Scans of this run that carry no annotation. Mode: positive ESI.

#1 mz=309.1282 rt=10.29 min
strong (>30%): 90.979 106.940 107.977 172.986 195.973 219.139 223.131 237.129 241.973 242.847 263.963

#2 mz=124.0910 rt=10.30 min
strong (>30%): 124.093
weak (<5%): 83.070 107.070

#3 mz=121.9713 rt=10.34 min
strong (>30%): 121.971
medium (5-30%): 107.067

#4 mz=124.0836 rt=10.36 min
strong (>30%): 107.060 115.968 121.971

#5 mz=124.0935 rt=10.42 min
strong (>30%): 124.093
weak (<5%): 83.067 105.962

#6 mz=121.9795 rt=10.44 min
strong (>30%): 90.908 105.069 106.069

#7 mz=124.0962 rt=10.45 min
strong (>30%): 106.076 108.909

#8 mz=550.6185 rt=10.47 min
strong (>30%): 140.071 226.951 264.265 298.351 299.352 342.890
medium (5-30%): 147.864 176.002 208.911 234.172 243.947 246.977 298.310 311.297 326.869 331.993 343.159 360.972 365.992 383.856 386.113 393.913 412.972 442.982 480.193 480.986 482.992 484.935 484.968 490.980 524.569 530.352 530.421 544.940 545.726 548.960

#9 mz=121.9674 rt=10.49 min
strong (>30%): 80.056 80.948

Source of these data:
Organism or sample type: Homo sapiens
Instrument: impact
Study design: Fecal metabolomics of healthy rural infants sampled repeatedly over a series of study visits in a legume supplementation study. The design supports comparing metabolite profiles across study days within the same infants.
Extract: ethanol-water (9:1)
Time: day 18
Method: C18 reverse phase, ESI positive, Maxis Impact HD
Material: feces
Clinical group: healthy
Data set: Malawi Legume Study
Accession: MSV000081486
